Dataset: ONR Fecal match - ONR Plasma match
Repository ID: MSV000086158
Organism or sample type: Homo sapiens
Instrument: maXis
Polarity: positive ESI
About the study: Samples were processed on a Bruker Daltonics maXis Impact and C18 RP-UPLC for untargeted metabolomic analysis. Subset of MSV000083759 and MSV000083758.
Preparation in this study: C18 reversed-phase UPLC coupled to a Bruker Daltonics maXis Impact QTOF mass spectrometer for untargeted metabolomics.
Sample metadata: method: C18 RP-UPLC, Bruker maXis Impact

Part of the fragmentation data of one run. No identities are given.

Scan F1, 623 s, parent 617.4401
mz,intensity
125.992,26
269.938,28
289.939,39
331.952,57
333.168,64
334.174,26
351.961,76
393.972,90
413.975,87
415.975,76
455.990,101
457.990,37
475.995,97
477.991,221
540.005,529
558.018,163
615.429,65
617.439,999

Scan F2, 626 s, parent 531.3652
mz,intensity
80.948,40
97.063,40
123.118,48
125.095,36
177.088,40
179.068,35
184.890,36
197.077,35
225.114,41
261.151,38
529.368,75
529.415,51
531.367,999

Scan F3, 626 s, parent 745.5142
mz,intensity
223.132,56
293.140,48
313.201,45
459.231,46
461.239,49
561.414,70
742.505,62
743.351,56
743.505,194
745.515,999

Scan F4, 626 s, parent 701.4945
mz,intensity
80.948,104
137.057,100
179.102,55
184.890,60
195.101,74
227.150,55
261.150,62
319.186,56
355.070,64
403.197,59
411.368,55
415.200,82
417.225,101
419.241,88
562.409,85
698.537,104
699.479,275
701.493,999

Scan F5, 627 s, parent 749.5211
mz,intensity
151.111,62
181.083,81
197.081,65
211.093,54
284.818,67
357.282,110
358.287,80
380.262,52
437.209,60
549.398,52
561.423,58
745.529,54
745.847,268
746.184,100
746.522,230
747.536,267
749.517,999

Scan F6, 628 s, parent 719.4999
mz,intensity
137.061,32
184.891,30
209.083,37
284.814,49
323.153,34
337.179,36
433.217,62
435.282,41
538.526,31
716.479,78
716.561,31
717.491,447
719.491,999

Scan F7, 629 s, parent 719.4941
mz,intensity
162.912,21
235.133,23
237.113,21
249.110,29
433.227,27
716.482,70
717.126,23
717.495,373
719.493,999

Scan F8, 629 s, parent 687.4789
mz,intensity
109.102,41
123.041,34
190.904,52
195.099,62
209.075,41
237.112,30
401.223,65
404.224,32
405.227,90
493.393,46
515.373,226
516.369,80
629.418,39
645.341,33
684.469,61
684.972,37
685.455,168
687.483,999

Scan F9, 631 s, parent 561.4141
mz,intensity
80.948,13
101.060,14
184.888,26
209.078,16
275.126,24
277.139,11
279.156,15
282.280,55
299.305,13
310.314,48
433.316,11
558.417,21
558.495,24
559.397,55
559.416,59
559.516,71
561.413,999

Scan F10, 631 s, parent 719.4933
mz,intensity
138.063,13
190.904,13
195.099,17
197.078,15
433.220,14
640.433,16
716.485,27
717.490,203
719.491,999

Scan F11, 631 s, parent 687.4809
mz,intensity
184.888,39
190.903,36
195.099,43
295.152,40
401.222,58
405.228,69
406.247,34
515.372,107
684.460,63
684.955,35
685.439,213
685.970,43
687.481,999

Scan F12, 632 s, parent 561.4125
mz,intensity
125.094,17
223.090,25
249.111,33
275.125,37
277.133,16
279.160,23
281.293,36
282.279,57
299.304,17
310.314,65
327.331,21
499.383,16
558.492,24
559.404,90
559.517,58
561.413,999

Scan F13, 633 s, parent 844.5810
mz,intensity
265.149,25
342.772,31
411.367,26
823.228,25
841.582,27
841.637,23
844.580,999

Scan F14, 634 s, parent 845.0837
mz,intensity
284.813,29
342.779,22
389.247,24
783.185,23
841.562,41
843.567,137
845.080,999

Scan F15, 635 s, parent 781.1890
mz,intensity
149.060,21
164.928,22
167.055,36
225.045,25
283.049,28
299.065,25
300.068,27
301.058,44
355.072,70
356.067,42
357.069,61
358.069,21
361.033,24
371.100,23
373.098,26
778.560,36
779.521,30
781.185,999

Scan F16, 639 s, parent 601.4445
mz,intensity
315.155,21
317.174,999
318.177,215
319.182,35
411.363,485
412.365,120
599.421,33
601.446,260

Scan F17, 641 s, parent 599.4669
mz,intensity
81.070,22
317.173,311
318.175,41
411.362,999
412.366,316
413.370,56

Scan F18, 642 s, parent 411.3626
mz,intensity
81.070,109
95.087,63
107.048,68
123.115,83
157.103,90
163.074,62
237.108,62
409.183,56
409.214,52
411.359,999

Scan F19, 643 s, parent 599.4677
mz,intensity
315.155,37
317.173,825
318.177,127
411.364,999
412.366,330
413.373,49

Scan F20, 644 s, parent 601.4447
mz,intensity
315.157,42
317.173,999
318.176,215
319.178,42
411.363,590
412.365,184
599.428,75
601.444,383

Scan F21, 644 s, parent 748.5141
mz,intensity
108.086,17
195.096,18
223.099,17
267.117,16
461.253,17
664.026,23
744.842,91
745.177,116
745.508,135
745.850,70
746.185,22
746.513,52
748.512,999

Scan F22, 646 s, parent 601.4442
mz,intensity
195.101,24
233.114,22
315.159,41
317.172,999
318.176,184
319.187,37
411.365,164
412.368,101
599.371,21
599.426,50
599.501,31
601.446,379

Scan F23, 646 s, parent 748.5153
mz,intensity
295.158,24
357.152,36
517.702,34
664.039,26
744.846,143
745.176,149
745.517,271
745.845,109
746.470,32
746.528,40
748.513,999

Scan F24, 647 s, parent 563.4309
mz,intensity
123.041,28
281.296,28
282.276,177
309.318,52
310.312,169
311.317,29
327.332,41
560.391,49
560.520,33
561.395,281
563.428,999

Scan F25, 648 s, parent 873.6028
mz,intensity
871.578,27
873.601,999

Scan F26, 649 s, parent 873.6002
mz,intensity
115.073,18
190.904,21
822.244,28
871.583,18
873.601,999

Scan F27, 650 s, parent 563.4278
mz,intensity
279.156,29
281.295,42
282.280,223
299.304,40
307.186,29
309.328,60
310.311,150
311.316,76
327.335,65
339.139,40
560.438,35
560.533,41
561.267,33
561.320,54
561.398,215
563.430,999

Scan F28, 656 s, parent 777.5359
mz,intensity
137.057,37
197.078,18
281.052,22
355.069,26
371.097,18
463.243,18
471.344,24
774.548,22
775.572,22
777.532,999

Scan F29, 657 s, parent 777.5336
mz,intensity
211.095,21
223.061,22
237.110,21
253.107,30
255.122,20
261.148,20
281.055,26
329.158,23
429.089,19
773.510,20
775.512,23
775.575,25
777.535,999

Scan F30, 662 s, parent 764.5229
mz,intensity
123.041,75
249.039,36
255.121,36
267.118,45
269.146,39
284.817,37
293.170,41
397.187,42
761.521,63
762.568,58
764.526,999

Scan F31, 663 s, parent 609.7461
mz,intensity
123.041,54
181.086,27
195.100,29
267.126,30
283.267,60
311.147,27
563.562,37
606.427,37
606.694,43
607.408,45
607.548,39
609.745,999

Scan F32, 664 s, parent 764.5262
mz,intensity
123.041,54
210.082,43
761.524,57
761.579,75
762.546,36
764.525,999

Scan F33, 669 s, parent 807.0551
mz,intensity
361.155,28
439.228,33
803.592,30
804.570,38
805.406,37
807.057,999

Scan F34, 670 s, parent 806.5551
mz,intensity
107.969,23
181.086,25
195.098,21
237.108,22
255.120,25
299.110,22
803.596,25
806.555,999

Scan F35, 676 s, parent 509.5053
mz,intensity
80.949,77
209.081,96
226.218,351
243.248,56
253.263,99
254.248,999
255.250,198
267.126,52
271.276,180
281.293,196
282.278,912
283.282,223
299.305,115
310.312,147
311.313,52
451.228,53
507.221,50
507.338,255

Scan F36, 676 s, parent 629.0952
mz,intensity
123.038,33
137.057,25
209.077,29
235.129,23
253.103,39
255.127,22
265.105,21
279.143,29
313.170,21
317.170,327
318.177,67
345.204,39
347.221,23
626.301,33
627.524,34
629.094,999

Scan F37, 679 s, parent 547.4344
mz,intensity
123.041,100
153.099,83
179.069,78
195.096,87
197.078,79
207.096,76
261.146,77
263.163,999
264.165,92
267.121,95
298.349,174
545.367,203
545.407,360
547.430,336

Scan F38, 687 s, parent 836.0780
mz,intensity
261.133,34
293.138,47
423.237,34
496.328,37
499.366,43
757.030,38
833.896,35
836.077,999

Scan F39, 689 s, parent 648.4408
mz,intensity
107.968,56
123.039,28
137.058,71
195.098,41
197.079,61
225.069,30
237.108,38
309.072,29
311.148,31
361.227,36
367.193,28
421.241,28
645.472,63
646.515,33
648.441,999

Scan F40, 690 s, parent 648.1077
mz,intensity
123.040,22
147.003,51
167.070,22
197.080,26
265.103,29
273.163,23
311.158,34
361.233,24
447.291,31
645.487,54
646.466,23
648.106,999

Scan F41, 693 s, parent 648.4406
mz,intensity
80.949,13
123.041,28
137.060,13
181.083,12
183.062,14
190.904,12
255.119,15
269.136,14
339.139,11
361.242,11
421.234,15
645.458,15
645.507,23
646.475,23
648.438,999

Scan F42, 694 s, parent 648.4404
mz,intensity
107.965,10
184.888,11
209.077,15
217.112,9
223.103,9
237.108,10
251.126,12
311.148,10
389.257,12
421.235,12
645.056,9
645.496,27
648.440,999

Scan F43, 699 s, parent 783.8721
mz,intensity
124.088,30
137.057,28
525.344,28
781.527,29
783.874,999

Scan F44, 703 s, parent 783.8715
mz,intensity
123.041,54
206.897,30
218.929,27
263.161,24
780.530,27
782.200,31
783.872,999

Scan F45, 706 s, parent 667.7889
mz,intensity
80.948,26
123.041,52
137.059,46
177.081,28
193.085,35
195.097,47
295.149,28
311.295,70
312.149,22
329.155,23
421.220,22
644.682,23
665.446,31
665.591,25
667.788,999

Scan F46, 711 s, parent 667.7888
mz,intensity
107.967,12
137.057,14
158.964,12
193.087,15
197.078,20
216.925,14
226.949,11
253.142,12
311.292,17
312.297,12
329.167,12
380.251,11
429.283,14
665.346,13
665.457,22
665.587,14
665.945,15
667.789,999

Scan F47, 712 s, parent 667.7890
mz,intensity
107.971,11
123.042,25
165.053,10
195.100,14
216.922,10
235.131,10
237.113,12
255.122,13
311.297,24
312.297,11
337.164,11
383.175,12
395.173,11
409.272,11
438.282,13
563.374,11
664.469,10
667.788,999

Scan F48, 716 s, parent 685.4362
mz,intensity
667.789,6
685.436,999

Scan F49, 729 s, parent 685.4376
mz,intensity
158.963,20
177.090,20
209.075,21
216.923,19
226.951,32
251.127,19
253.136,17
315.186,19
559.519,23
683.317,27
683.425,37
685.435,999

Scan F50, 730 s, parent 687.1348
mz,intensity
80.948,26
158.964,22
181.086,14
223.092,17
226.950,21
255.124,14
311.150,15
467.314,20
684.705,15
685.321,16
685.436,673
687.135,999

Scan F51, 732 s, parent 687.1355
mz,intensity
106.969,12
123.040,22
179.070,22
181.082,17
195.100,15
197.077,17
226.949,17
683.626,13
685.316,14
685.438,598
687.137,999

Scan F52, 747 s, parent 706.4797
mz,intensity
125.023,36
216.923,66
217.082,40
226.952,36
237.103,46
343.075,38
367.174,46
399.170,38
417.199,35
643.570,39
687.133,48
703.555,37
704.392,35
706.480,999

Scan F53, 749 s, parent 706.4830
mz,intensity
87.046,19
123.041,36
158.963,36
163.076,19
193.080,26
209.085,24
235.128,29
237.110,22
255.058,22
307.153,25
329.157,20
335.144,19
371.167,20
419.312,18
704.351,23
704.492,27
706.482,999

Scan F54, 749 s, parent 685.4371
mz,intensity
90.976,61
123.043,82
137.057,37
146.909,44
175.038,42
181.083,39
191.069,38
197.078,49
197.113,39
216.924,35
226.950,79
267.119,36
281.134,34
553.300,37
683.439,109
683.646,57
685.433,999

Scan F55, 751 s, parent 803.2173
mz,intensity
195.102,30
216.922,33
226.951,59
309.177,31
365.202,29
381.191,29
525.346,42
799.500,29
803.218,999

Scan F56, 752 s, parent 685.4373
mz,intensity
123.040,49
132.988,46
137.060,79
158.965,96
175.036,48
181.084,84
209.082,56
216.922,85
226.953,75
267.118,40
313.145,41
379.181,47
683.428,74
683.637,51
685.436,999

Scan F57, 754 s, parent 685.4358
mz,intensity
123.044,52
132.986,44
158.964,65
181.088,48
184.889,38
226.955,104
237.111,64
243.945,37
253.103,40
295.149,38
309.177,43
311.149,40
315.196,48
329.155,37
683.331,38
683.412,37
685.440,999

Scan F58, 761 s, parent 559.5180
mz,intensity
90.976,60
123.039,44
137.061,56
158.965,96
181.083,54
191.032,54
197.079,47
209.078,106
501.393,44
557.284,63
557.374,71
557.496,71
559.518,999

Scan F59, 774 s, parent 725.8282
mz,intensity
162.993,29
181.087,27
184.891,31
197.078,49
209.079,35
216.923,39
323.146,31
685.436,348
686.442,176
687.440,34
723.476,24
725.827,999

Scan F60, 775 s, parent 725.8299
mz,intensity
158.965,21
226.949,37
237.111,34
238.115,24
255.120,19
299.118,18
319.153,26
685.434,273
686.440,133
687.438,20
725.829,999

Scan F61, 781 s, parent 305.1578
mz,intensity
123.041,49
167.995,82
212.236,60
303.142,196
305.157,999

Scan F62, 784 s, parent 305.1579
mz,intensity
80.947,49
167.990,37
249.106,42
303.138,157
305.158,999

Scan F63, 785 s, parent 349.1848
mz,intensity
104.849,48
132.988,36
291.159,48
293.134,77
347.171,69
347.265,62
349.184,999

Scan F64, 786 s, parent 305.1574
mz,intensity
80.948,56
167.993,52
212.238,81
303.141,141
305.156,999

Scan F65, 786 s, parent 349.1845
mz,intensity
80.948,68
293.131,46
347.173,88
349.184,999
